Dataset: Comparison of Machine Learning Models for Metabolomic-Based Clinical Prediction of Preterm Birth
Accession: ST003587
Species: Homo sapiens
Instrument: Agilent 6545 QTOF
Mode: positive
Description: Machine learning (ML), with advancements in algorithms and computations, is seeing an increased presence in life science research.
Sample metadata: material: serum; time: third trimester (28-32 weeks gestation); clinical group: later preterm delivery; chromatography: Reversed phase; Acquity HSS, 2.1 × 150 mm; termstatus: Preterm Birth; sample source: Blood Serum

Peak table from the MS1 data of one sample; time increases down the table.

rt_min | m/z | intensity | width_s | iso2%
5.26 | 589.310 | 7.7e2 | 5 | -
5.26 | 728.748 | 7.5e2 | 4 | -
5.27 | 130.122 | 2.1e3 | 3 | -
5.27 | 731.757 | 8.0e2 | 5 | -
5.28 | 428.229 | 7.6e2 | 4 | -
5.28 | 386.240 | 7.0e2 | 5 | -
5.29 | 295.151 | 1.5e3 | 13 | -
5.29 | 497.307 | 5.9e2 | 7 | -
5.30 | 353.119 | 3.0e3 | 3 | -
5.30 | 321.130 | 2.9e3 | 7 | -
5.30 | 227.088 | 1.3e3 | 4 | -
5.31 | 611.323 | 8.3e2 | 6 | -
5.31 | 383.203 | 1.4e3 | 4 | -
5.31 | 429.171 | 6.4e2 | 8 | -
5.33 | 327.140 | 9.7e2 | 7 | -
5.34 | 223.093 | 2.7e3 | 8 | -
5.34 | 245.114 | 2.4e3 | 5 | -
5.34 | 186.149 | 1.0e3 | 3 | -
5.35 | 231.022 | 1.1e3 | 3 | -
5.36 | 221.114 | 2.7e3 | 5 | -
5.36 | 449.234 | 1.3e3 | 7 | -
5.36 | 450.241 | 7.0e2 | 4 | -
5.37 | 243.120 | 1.3e3 | 4 | -
5.37 | 633.336 | 9.1e2 | 5 | -
5.39 | 265.103 | 9.5e2 | 7 | -
5.39 | 215.065 | 2.3e3 | 10 | -
5.39 | 153.091 | 1.2e3 | 11 | -
5.39 | 293.135 | 1.1e3 | 9 | -
5.39 | 447.218 | 1.0e3 | 3 | -
5.40 | 218.211 | 3.8e3 | 3 | -
5.41 | 223.130 | 3.0e3 | 3 | -
5.41 | 197.117 | 1.1e3 | 4 | -
5.41 | 362.222 | 1.1e3 | 9 | -
5.42 | 209.048 | 1.3e3 | 10 | -
5.42 | 655.349 | 7.6e2 | 5 | -
5.42 | 112.084 | 6.7e2 | 8 | -
5.42 | 167.038 | 5.9e2 | 7 | -
5.43 | 638.723 | 2.8e3 | 3 | -
5.43 | 619.750 | 2.5e3 | 4 | -
5.43 | 630.741 | 1.2e3 | 4 | -
5.43 | 331.171 | 7.9e2 | 11 | -
5.43 | 641.731 | 5.7e2 | 3 | -
5.43 | 197.078 | 1.7e3 | 4 | -
5.43 | 213.120 | 5.7e2 | 3 | -
5.44 | 237.109 | 3.1e3 | 5 | -
5.44 | 523.307 | 2.7e3 | 7 | -
5.44 | 247.087 | 1.2e3 | 3 | -
5.45 | 163.133 | 3.0e3 | 3 | -
5.45 | 101.043 | 7.1e2 | 4 | -
5.45 | 209.114 | 4.0e3 | 5 | -
5.45 | 221.078 | 1.3e3 | 5 | -
5.46 | 107.069 | 7.0e2 | 4 | -
5.46 | 177.089 | 5.8e2 | 4 | -
5.47 | 493.260 | 1.0e3 | 7 | -
5.48 | 359.007 | 1.2e3 | 4 | -
5.48 | 283.114 | 8.9e2 | 7 | -
5.48 | 223.169 | 3.1e3 | 3 | -
5.48 | 241.104 | 1.6e3 | 5 | -
5.48 | 241.203 | 9.3e2 | 3 | -
5.49 | 279.119 | 1.8e3 | 8 | -
5.49 | 213.049 | 5.5e2 | 4 | -
5.49 | 123.080 | 1.3e3 | 5 | -
5.49 | 287.145 | 6.7e2 | 6 | -
5.49 | 95.086 | 6.2e2 | 6 | -
5.49 | 391.033 | 5.8e2 | 3 | -
5.50 | 125.541 | 1.6e3 | 5 | -
5.50 | 139.006 | 1.5e3 | 4 | -
5.50 | 125.096 | 1.2e3 | 3 | -
5.50 | 291.179 | 8.1e2 | 4 | -
5.51 | 233.075 | 3.8e3 | 3 | -
5.51 | 227.059 | 3.7e3 | 4 | -
5.51 | 171.101 | 1.9e3 | 4 | -
5.51 | 208.085 | 1.9e3 | 2 | -
5.51 | 235.094 | 1.1e3 | 4 | -
5.51 | 165.067 | 9.8e2 | 3 | -
5.51 | 180.033 | 9.3e2 | 4 | -
5.51 | 309.166 | 9.0e2 | 9 | -
5.51 | 421.179 | 7.6e2 | 3 | -
5.51 | 335.143 | 6.9e2 | 3 | -
5.51 | 135.048 | 6.2e2 | 4 | -
5.51 | 283.049 | 5.9e2 | 4 | -
5.52 | 415.162 | 1.3e3 | 3 | -
5.52 | 268.084 | 1.2e3 | 3 | -
5.52 | 491.244 | 8.0e2 | 3 | -
5.52 | 284.056 | 7.6e2 | 4 | -
5.52 | 160.057 | 6.7e2 | 3 | -
5.52 | 259.119 | 5.4e2 | 3 | -
5.53 | 309.129 | 9.7e2 | 7 | -
5.54 | 271.151 | 3.0e3 | 10 | -
5.54 | 215.127 | 1.8e3 | 4 | -
5.54 | 567.333 | 1.8e3 | 7 | -
5.54 | 277.102 | 1.3e3 | 4 | -
5.54 | 156.560 | 1.1e3 | 3 | -
5.54 | 345.187 | 1.7e3 | 10 | -
5.54 | 233.137 | 1.3e3 | 3 | -
5.54 | 375.197 | 1.1e3 | 10 | -
5.55 | 537.286 | 5.5e2 | 7 | -
5.56 | 176.105 | 8.3e2 | 4 | -
5.57 | 329.155 | 8.0e2 | 12 | -
5.58 | 267.120 | 1.7e3 | 13 | -
5.58 | 198.148 | 8.4e2 | 4 | -
5.58 | 241.140 | 8.2e2 | 5 | -
5.58 | 160.991 | 2.5e3 | 4 | -
5.58 | 202.017 | 1.7e3 | 4 | -
5.58 | 208.034 | 1.0e3 | 4 | -
5.58 | 101.059 | 7.3e2 | 7 | -
5.58 | 262.986 | 5.7e2 | 3 | -
5.59 | 217.989 | 5.4e2 | 3 | -
5.59 | 206.115 | 1.2e3 | 4 | -
5.59 | 235.153 | 8.6e2 | 5 | -
5.60 | 197.115 | 1.4e3 | 5 | -
5.60 | 231.169 | 8.4e2 | 3 | -
5.60 | 331.151 | 7.0e2 | 4 | -
5.61 | 249.109 | 3.4e3 | 10 | -
5.61 | 281.098 | 1.1e3 | 7 | -
5.61 | 611.359 | 9.1e2 | 7 | -
5.61 | 155.107 | 5.6e2 | 8 | -
5.61 | 209.078 | 5.6e2 | 6 | -
5.62 | 285.166 | 2.8e3 | 3 | -
5.63 | 221.078 | 2.9e3 | 4 | -
5.63 | 271.114 | 1.8e3 | 5 | -
5.63 | 319.151 | 5.8e2 | 4 | -
5.63 | 535.270 | 5.5e2 | 3 | -
5.63 | 135.554 | 2.0e3 | 4 | -
5.63 | 292.070 | 1.2e3 | 3 | -
5.63 | 172.027 | 9.1e2 | 4 | -
5.64 | 213.110 | 2.1e3 | 4 | -
5.64 | 210.101 | 2.0e3 | 3 | -
5.64 | 217.081 | 1.7e3 | 5 | -
5.64 | 238.141 | 1.1e3 | 4 | -
5.64 | 109.101 | 1.0e3 | 6 | -
5.64 | 126.549 | 8.0e2 | 6 | -
5.64 | 191.127 | 7.9e2 | 3 | -
5.64 | 275.080 | 2.3e3 | 3 | -
5.64 | 131.001 | 2.0e3 | 4 | -
5.64 | 208.130 | 1.9e3 | 8 | -
5.64 | 307.150 | 1.3e3 | 7 | -
5.64 | 99.080 | 9.8e2 | 3 | -
5.64 | 105.033 | 5.9e2 | 4 | -
5.65 | 161.064 | 5.7e2 | 4 | -
5.66 | 419.224 | 1.2e3 | 9 | -
5.66 | 186.221 | 9.6e2 | 4 | -
5.66 | 167.117 | 1.6e3 | 4 | -
5.66 | 291.118 | 1.1e3 | 6 | -
5.66 | 303.119 | 7.4e2 | 4 | -
5.67 | 177.088 | 1.1e3 | 6 | -
5.68 | 253.104 | 2.2e3 | 3 | -
5.68 | 234.112 | 1.6e3 | 4 | -
5.68 | 235.130 | 8.6e2 | 4 | -
5.68 | 122.096 | 7.8e2 | 7 | -
5.68 | 273.120 | 5.6e2 | 4 | -
5.69 | 311.145 | 3.4e3 | 11 | -
5.69 | 205.083 | 1.8e3 | 9 | -
5.69 | 243.156 | 5.6e2 | 6 | -
5.70 | 198.148 | 2.7e3 | 3 | -
5.71 | 475.206 | 1.6e3 | 3 | -
5.71 | 325.158 | 8.3e2 | 6 | -
5.72 | 239.125 | 2.1e3 | 5 | -
5.73 | 207.158 | 2.5e3 | 3 | -
5.73 | 199.094 | 5.9e2 | 7 | -
5.73 | 139.112 | 5.9e2 | 6 | -
5.74 | 267.156 | 9.3e2 | 8 | -
5.74 | 192.065 | 8.5e2 | 3 | -
5.74 | 287.146 | 1.8e3 | 4 | -
5.74 | 176.070 | 7.1e2 | 3 | -
5.75 | 494.300 | 1.1e3 | 8 | -
5.75 | 397.145 | 8.7e2 | 5 | -
5.76 | 463.249 | 1.4e3 | 8 | -
5.76 | 245.174 | 1.2e3 | 3 | -
5.76 | 224.126 | 6.5e2 | 4 | -
5.77 | 253.140 | 2.8e3 | 4 | -
5.77 | 299.144 | 7.5e2 | 15 | -
5.77 | 311.109 | 6.6e2 | 6 | -
5.78 | 98.984 | 2.0e3 | 4 | -
5.78 | 355.125 | 1.4e3 | 4 | -
5.78 | 301.118 | 5.4e2 | 3 | -
5.79 | 210.112 | 3.7e3 | 3 | -
5.79 | 241.140 | 1.1e3 | 13 | -
5.79 | 246.094 | 8.3e2 | 3 | -
5.80 | 343.135 | 7.6e2 | 3 | -
5.80 | 257.099 | 6.6e2 | 18 | -
5.80 | 155.047 | 5.8e2 | 3 | -
5.80 | 238.141 | 2.0e3 | 3 | -
5.80 | 301.161 | 1.1e3 | 11 | -
5.80 | 167.107 | 5.5e2 | 4 | -
5.81 | 309.130 | 1.4e3 | 4 | -
5.81 | 164.071 | 5.8e2 | 4 | -
5.82 | 538.326 | 1.1e3 | 8 | -
5.82 | 169.086 | 5.7e2 | 22 | -
5.82 | 200.128 | 1.2e3 | 4 | -
5.82 | 359.007 | 1.1e3 | 3 | -
5.82 | 274.140 | 8.7e2 | 6 | -
5.82 | 269.098 | 8.4e2 | 4 | -
5.83 | 228.120 | 4.1e3 | 3 | -
5.83 | 327.176 | 1.0e3 | 5 | -
5.83 | 206.115 | 9.2e2 | 3 | -
5.83 | 300.216 | 7.3e2 | 4 | -
5.84 | 239.088 | 4.0e3 | 11 | -
5.84 | 99.080 | 3.5e3 | 5 | -
5.84 | 205.082 | 3.2e3 | 3 | -
